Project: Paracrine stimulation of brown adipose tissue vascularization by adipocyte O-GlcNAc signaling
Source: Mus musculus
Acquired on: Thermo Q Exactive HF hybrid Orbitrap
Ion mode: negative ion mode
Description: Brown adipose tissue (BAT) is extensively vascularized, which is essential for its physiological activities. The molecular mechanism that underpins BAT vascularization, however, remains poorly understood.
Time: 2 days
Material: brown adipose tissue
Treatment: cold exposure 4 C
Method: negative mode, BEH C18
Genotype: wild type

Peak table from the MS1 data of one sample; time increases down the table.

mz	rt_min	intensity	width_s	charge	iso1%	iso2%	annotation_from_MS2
131.0716	9.69	6.1e5	3	-	-	-
461.2675	9.70	8.2e6	2	1	22	3	C23H42O7P-
388.2526	9.70	1.1e6	3	1	19	5
450.3225	9.70	4.6e5	3	1	33	-	C26H44NO5-
564.3312	9.71	6.0e7	3	1	29	5	LPC 18:2, C26H50NO7P [M+HCOO]-
500.2780	9.71	3.2e7	3	1	26	4
141.0848	9.71	6.5e5	3	-	-	-
325.2172	9.71	4.6e5	4	1	21	-
125.0715	9.71	3.4e5	3	-	-	-
504.3090	9.72	8.4e5	3	1	28	5	C25H47NO7P-
301.2172	9.73	5.8e7	3	1	22	2	FA 20:5, C20H30O2 [M-H]-
597.3045	9.73	2.9e6	3	1	31	6	LPI 18:1, C27H51O12P [M-H]-
75.3056	9.73	6.1e5	3	-	-	-
476.2781	9.74	4.4e7	3	1	25	3	LPE 18:2, C23H44NO7P [M-H]-
227.2016	9.74	2.9e6	3	1	13	-
119.0714	9.74	4.6e5	3	-	-	-
277.2171	9.75	4.5e7	3	1	20	2
522.2829	9.75	9.3e5	3	1	26	-	C24H45NO9P-
112.9857	9.75	7.9e5	3	-	-	-
544.2649	9.75	6.1e5	3	1	28	-
326.2700	9.75	3.3e5	3	1	19	-
509.2881	9.76	1.4e7	3	1	25	4
590.3465	9.77	3.9e5	2	1	31	-
647.3212	9.77	3.7e5	2	1	26	-
345.2047	9.78	4.0e5	4	1	22	-
540.3301	9.79	5.4e6	3	1	25	3
502.2935	9.79	5.1e5	3	1	27	-	LPE 20:3, C25H46NO7P [M-H]-
323.2591	9.79	3.5e5	3	1	20	-
265.2171	9.79	3.5e5	3	1	18	-
614.3479	9.80	4.1e5	3	1	30	5
526.2934	9.82	2.2e6	3	1	25	4	LPE 22:5, C27H46NO7P [M-H]-
614.3326	9.82	3.9e5	3	1	32	5
464.3378	9.83	5.1e5	4	1	28	6
321.2103	9.83	3.8e5	3	1	14	-
112.9857	9.84	2.1e6	4	1	2	1	C2F3O2-
339.1999	9.84	2.0e6	3	1	18	4
325.1843	9.84	2.0e6	3	1	17	5
311.1686	9.84	1.7e6	3	1	16	4	C17H27O3S-
368.2806	9.84	9.6e5	2	1	21	-
110.9758	9.84	5.6e5	3	-	-	-
487.2825	9.84	4.1e5	2	1	25	17
100.9336	9.84	3.9e5	4	-	-	-
352.2856	9.84	3.6e5	2	1	23	-
253.2171	9.85	3.6e7	4	1	17	1
377.2729	9.85	1.3e6	4	1	17	3
321.2047	9.85	8.7e5	4	1	17	-
297.1528	9.85	6.6e5	3	-	-	-	C16H25O3S-
481.3318	9.85	4.2e5	2	1	31	-
391.2884	9.85	3.7e5	4	-	-	-
299.2226	9.85	3.6e5	4	1	23	-
437.2674	9.86	1.0e7	2	1	21	3	C21H42O7P-
590.3464	9.86	1.6e6	2	1	27	5	LPC 20:3, C28H52NO7P [M+HCOO]-
535.3031	9.86	4.1e5	2	1	29	-
463.2829	9.87	4.6e6	2	1	23	-	C23H44O7P-
566.3467	9.87	3.3e6	3	1	26	5	LPC 18:1, C26H52NO7P [M+HCOO]-
502.2934	9.87	2.0e6	3	1	25	4	LPE 20:3, C25H46NO7P [M-H]-
473.2823	9.87	1.6e6	2	1	29	-	C28H42O4P-
608.3179	9.88	3.5e5	5	1	26	-
540.3301	9.89	2.9e7	3	1	23	4
315.2331	9.89	1.0e6	3	1	25	-
326.8333	9.89	3.3e5	2	-	-	-
327.2328	9.90	2.6e8	3	1	24	3
81.8096	9.90	2.7e6	4	-	-	-
655.4739	9.90	2.2e6	2	1	44	10	C44H63O4-
81.8096	9.90	2.1e6	3	-	-	-
283.2429	9.90	2.0e6	2	1	24	-	C21H31-
460.2830	9.90	1.3e6	2	1	23	3
526.2929	9.90	1.3e6	2	1	25	5	LPE 22:5, C27H46NO7P [M-H]-
81.8104	9.90	7.6e5	3	-	-	-
82.0605	9.90	6.8e5	3	-	-	-
640.3477	9.90	5.6e5	3	1	27	10
822.5676	9.90	4.8e5	2	1	59	17
480.3091	9.90	4.7e5	4	1	25	-
327.6350	9.90	3.8e5	3	-	-	-
325.6030	9.90	3.5e5	2	-	-	-
328.8749	9.90	3.2e5	2	-	-	-
395.2203	9.91	1.4e6	4	1	24	3	C23H32NaO4-
363.2095	9.91	4.5e5	4	1	26	33
452.2782	9.92	1.2e7	3	1	20	2	LPE 16:0, C21H44NO7P [M-H]-
463.2828	9.93	6.7e6	3	1	22	3	C23H44O7P-
439.2074	9.95	4.1e5	2	-	-	-
303.5888	9.95	4.0e5	2	-	-	-
339.2091	9.95	4.0e5	3	1	16	-
303.2327	9.96	2.1e8	3	1	22	2	C20H31O2-
371.2202	9.96	3.4e6	3	1	21	-
75.8095	9.96	2.2e6	3	-	-	-
607.4728	9.96	9.6e5	2	1	40	-	C40H63O4-
75.8102	9.96	6.3e5	3	-	-	-
76.0604	9.96	4.9e5	3	-	-	-
629.4562	9.96	3.8e5	2	-	-	-
339.2327	9.97	9.5e5	2	1	21	-	C23H31O2-
566.3467	9.98	1.6e7	3	1	26	5	LPC 18:1, C26H52NO7P [M+HCOO]-
299.2590	9.98	5.0e6	3	1	16	-
278.9154	9.98	6.0e5	2	3	60	-
634.3350	9.98	5.3e5	3	1	34	-
302.8749	9.98	4.3e5	4	3	34	-
440.3378	9.98	3.6e5	3	1	32	-
598.3357	9.98	3.4e5	3	-	-	-
564.3309	9.98	3.3e5	4	-	-	-
280.2257	9.99	5.8e5	2	-	-	-
506.3247	9.99	3.8e5	3	1	26	-
100.9336	9.99	3.8e5	10	-	-	-
407.2566	9.99	3.3e5	3	-	-	-
279.2326	10.00	4.9e8	3	1	20	2
478.2937	10.00	7.3e7	3	1	22	3	LPE 18:1, C23H46NO7P [M-H]-
325.2382	10.00	3.5e6	3	1	21	-
297.1527	10.00	3.0e6	3	1	17	6	C16H25O3S-
559.4734	10.00	2.9e6	2	1	41	7	C36H63O4-
802.5630	10.00	1.2e6	7	1	36	9
279.5506	10.00	1.1e6	2	1	17	-
546.2801	10.00	1.0e6	3	1	31	-
70.0603	10.00	1.0e6	3	-	-	-
830.5939	10.00	9.1e5	5	1	48	14
347.2202	10.00	8.6e5	5	1	18	-
119.5754	10.00	7.5e5	2	-	-	-
96.9601	10.00	5.6e5	3	-	-	-
265.1476	10.00	5.4e5	4	1	14	-
399.2751	10.00	4.0e5	2	-	-	-
70.0609	10.00	3.2e5	3	-	-	-
774.5471	10.00	3.2e5	7	1	46	-
325.1841	10.01	8.4e6	3	1	18	3
311.1684	10.01	7.2e6	3	1	18	4	C17H27O3S-
339.1998	10.01	6.9e6	3	1	18	3
390.2682	10.01	1.6e6	2	1	20	-
278.9172	10.01	1.4e6	2	3	26	-
280.2272	10.01	8.0e5	2	-	-	-
219.9839	10.01	6.9e5	4	1	10	41
204.9731	10.01	3.9e5	4	-	-	-
375.2307	10.01	3.6e5	2	-	-	-
599.3205	10.02	3.9e7	2	1	27	5	LPI 18:0, C27H53O12P [M-H]-
110.9758	10.02	1.0e6	5	-	-	-
353.2696	10.02	6.4e5	2	1	18	-
667.3083	10.02	6.1e5	3	1	28	-
149.8322	10.02	3.9e5	2	-	-	-
500.3374	10.02	3.5e5	3	-	-	-
165.0194	10.02	2.6e6	6	1	8	-
121.0296	10.02	1.1e6	8	-	-	-
466.3535	10.02	6.9e5	3	1	28	-
528.3088	10.02	3.9e5	3	1	36	-
112.9857	10.03	1.2e6	9	-	-	-
524.2986	10.03	9.6e5	3	1	32	-	C24H47NO9P-
511.3035	10.04	1.9e6	2	1	22	4	LPG 18:0, C24H49O9P [M-H]-
524.3349	10.05	6.4e5	3	1	26	-
329.2485	10.06	2.8e7	3	1	24	3	C22H33O2-
267.2328	10.06	1.7e6	3	1	17	1
397.2359	10.06	7.8e5	3	1	23	4
436.2833	10.08	1.4e7	3	1	21	3	C21H43NO6P-
504.2701	10.08	5.6e5	3	1	24	4
89.0244	10.12	6.1e5	13	-	-	-
305.2484	10.15	2.8e7	3	1	22	2	C20H34O2 [M-H]-
462.2989	10.15	5.4e6	3	1	22	3	C23H46NO6P [M-H]-
373.2359	10.15	1.0e6	3	1	21	-	C21H34NaO4-
325.1843	10.16	2.1e6	6	1	16	4
311.1685	10.16	1.9e6	6	-	-	-	C17H27O3S-
339.1999	10.16	1.6e6	6	1	19	4
110.9758	10.16	8.2e5	7	-	-	-
89.0244	10.16	5.6e5	11	-	-	-
293.1754	10.16	3.8e5	22	-	-	-
112.9857	10.17	2.1e6	7	-	-	-
365.2464	10.19	9.7e5	4	1	18	37
297.1529	10.19	8.5e5	6	1	15	-	C16H25O3S-
375.2751	10.19	4.3e5	3	1	20	-
667.5329	10.19	3.5e5	3	1	43	12
255.2328	10.20	1.2e7	3	1	17	1
165.0194	10.20	1.9e6	6	-	-	-
323.2203	10.20	7.5e5	4	1	15	2
293.2484	10.20	4.6e5	3	1	17	-
248.9603	10.20	3.4e5	6	1	4	-
541.4574	10.22	3.2e5	3	1	32	-
355.2643	10.23	3.3e6	3	1	24	2
465.2985	10.23	1.3e6	3	1	23	3	C23H46O7P-
325.1842	10.29	4.1e6	3	1	17	4
311.1685	10.29	3.9e6	3	1	16	4	C17H27O3S-
339.1998	10.29	2.9e6	3	1	16	4
112.9857	10.29	2.9e6	4	1	2	1	C2F3O2-
165.0194	10.29	2.6e6	5	1	8	-
377.2728	10.29	2.0e6	6	1	17	2
297.1526	10.29	1.8e6	3	1	16	4	C16H25O3S-
70.3134	10.29	1.5e6	2	-	-	-
121.0296	10.29	1.1e6	5	1	7	-
110.9758	10.29	9.3e5	4	-	-	-
219.9840	10.29	7.4e5	4	1	7	29
265.1478	10.29	3.8e5	4	1	13	-
417.2232	10.29	3.4e5	4	1	27	-
204.9731	10.29	3.3e5	4	1	6	35
281.2483	10.29	1.5e8	4	1	20	2
327.2539	10.29	2.3e6	4	1	18	2
349.2359	10.29	1.9e6	5	1	18	2
563.5047	10.29	9.3e5	4	1	38	9	C36H67O4-
70.3140	10.29	5.0e5	2	-	-	-
96.9601	10.29	4.5e5	3	-	-	-
722.5149	10.29	3.5e5	5	1	45	13
70.3133	10.30	1.5e6	2	-	-	-
636.3505	10.30	7.1e5	3	1	34	5	C28H56NNaO11P-
331.2642	10.31	1.1e7	2	1	22	2
568.3626	10.31	7.1e6	3	1	28	5	LPC 18:0, C26H54NO7P [M+HCOO]-
480.3094	10.33	5.7e6	3	1	22	3
548.2960	10.33	3.5e5	3	1	25	-
89.0244	10.39	6.0e5	6	-	-	-
307.2641	10.43	2.1e6	4	1	21	2
89.0244	10.46	5.8e5	4	-	-	-
89.0245	10.50	5.5e5	4	-	-	-
464.3144	10.54	4.4e5	3	1	23	3	C23H47NO6P-
295.2641	10.55	4.1e5	3	1	18	-
112.9857	10.59	1.3e6	5	-	-	-	C2F3O2-
112.9857	10.61	1.5e6	9	-	-	-	C2F3O2-
459.3267	10.69	6.0e5	4	1	31	5
393.2778	10.72	4.3e5	5	1	23	30
248.9603	10.74	3.2e5	105	1	5	-
283.2640	10.75	1.9e6	4	1	18	1
112.9857	10.75	1.6e6	5	-	-	-	C2F3O2-
309.2798	10.84	1.4e6	4	1	21	2
112.9857	10.86	1.3e6	2	-	-	-
89.0244	10.89	5.5e5	2	-	-	-
923.5082	10.93	3.3e5	6	1	50	14	C45H81O15P2-
391.2886	11.00	7.4e5	9	1	19	3
279.2328	11.02	1.1e6	8	-	-	-
89.0244	11.04	5.5e5	14	-	-	-
232.0436	11.08	3.3e5	40	-	-	-
112.9857	11.14	1.2e6	2	-	-	-	C2F3O2-
232.0436	11.25	3.5e5	8	-	-	-
112.9857	11.28	1.3e6	3	-	-	-	C2F3O2-
89.0244	11.29	5.6e5	2	-	-	-
89.0244	11.33	5.7e5	5	-	-	-
165.9791	11.33	3.4e5	12	1	7	8	C7H5NS2 [M-H]-
112.9857	11.34	1.3e6	5	-	-	-
112.9857	11.37	1.2e6	3	-	-	-
232.0436	11.37	3.5e5	8	-	-	-
89.0244	11.41	5.7e5	4	-	-	-
112.9857	11.44	1.2e6	2	-	-	-
804.5791	11.45	3.7e5	13	1	46	14
112.9857	11.51	1.2e6	5	-	-	-
89.0244	11.54	5.3e5	5	-	-	-
112.9857	11.55	1.2e6	4	-	-	-
89.0244	11.60	5.9e5	7	-	-	-
112.9857	11.62	1.1e6	3	-	-	-
232.0436	11.63	3.4e5	2	-	-	-
790.5426	11.64	5.3e5	12	1	51	14	PE 40:6, C45H78NO8P [M-H]-
112.9857	11.65	1.2e6	3	-	-	-
89.0244	11.66	5.5e5	6	-	-	-
89.0244	11.72	5.4e5	6	-	-	-
232.0436	11.77	3.5e5	11	-	-	-
89.0244	11.81	5.4e5	7	-	-	-
112.9857	11.90	1.3e6	5	-	-	-	C2F3O2-
89.0244	11.98	5.6e5	10	-	-	-
165.0194	12.02	3.2e5	54	-	-	-
232.0436	12.07	3.5e5	6	-	-	-
165.0194	12.07	3.4e5	6	-	-	-
89.0244	12.08	5.6e5	3	-	-	-
89.0244	12.12	5.9e5	6	-	-	-
766.5430	12.13	5.3e5	13	1	47	12
165.0194	12.18	3.4e5	7	-	-	-
112.9857	12.22	1.1e6	6	-	-	-
232.0436	12.22	3.3e5	3	-	-	-
89.0244	12.27	5.5e5	6	-	-	-
232.0436	12.27	3.3e5	18	1	14	-
112.9857	12.28	1.1e6	4	-	-	-	C2F3O2-
112.9857	12.34	1.1e6	7	-	-	-	C2F3O2-
89.0244	12.35	5.8e5	5	-	-	-
89.0244	12.39	6.0e5	16	-	-	-
898.5827	12.47	3.2e5	20	1	52	16
830.5946	12.48	2.8e6	15	1	47	12	PC 36:2, C44H84NO8P [M+HCOO]-
232.0436	12.67	3.5e5	8	-	-	-
89.0244	12.69	5.8e5	2	-	-	-
165.0194	12.71	3.3e5	5	-	-	-
112.9857	12.77	1.1e6	3	-	-	-	C2F3O2-
112.9857	12.80	1.2e6	6	-	-	-	C2F3O2-
232.0436	12.80	3.4e5	4	-	-	-
89.0244	12.83	6.1e5	4	-	-	-
96.9601	12.85	7.3e5	4	-	-	-
121.0295	12.86	1.0e6	3	1	7	-
165.0194	12.87	2.5e6	12	1	8	-
121.0295	12.89	1.0e6	2	1	7	-
89.0244	12.90	4.4e5	8	-	-	-
146.9661	12.95	6.2e5	17	-	-	-
89.0244	12.99	4.1e5	5	-	-	-
121.0296	13.05	4.6e5	3	-	-	-
89.0244	13.07	4.3e5	4	-	-	-
89.0244	13.18	4.1e5	4	-	-	-
89.0244	13.25	4.2e5	4	-	-	-
89.0244	13.31	4.0e5	4	-	-	-
89.0244	13.37	4.1e5	9	-	-	-
75.0087	13.50	3.3e5	5	-	-	-
89.0244	13.53	3.9e5	7	-	-	-
165.0194	13.54	4.7e5	17	-	-	-	C8H5O4-
89.0244	13.59	3.7e5	3	-	-	-
75.0087	13.64	3.2e5	5	-	-	-
89.0244	13.66	4.1e5	4	-	-	-
174.9561	13.70	4.8e5	4	-	-	-
89.0244	13.70	4.2e5	2	-	-	-
89.0244	13.78	4.0e5	3	-	-	-
89.0244	13.82	4.0e5	2	-	-	-
89.0244	13.86	3.9e5	5	-	-	-
89.0244	14.00	4.2e5	3	-	-	-
174.9561	14.23	6.3e5	38	-	-	-
89.0244	14.23	4.0e5	7	-	-	-
89.0244	14.26	3.7e5	3	-	-	-
89.0244	14.47	4.0e5	4	-	-	-
89.0244	14.51	3.9e5	3	-	-	-
75.0087	14.51	3.2e5	8	-	-	-
89.0244	14.58	4.0e5	6	-	-	-
89.0244	14.69	4.0e5	3	-	-	-
89.0244	14.71	3.9e5	2	-	-	-
89.0244	14.83	4.0e5	8	-	-	-
89.0244	14.89	3.9e5	6	-	-	-
75.0087	14.98	3.5e5	4	-	-	-
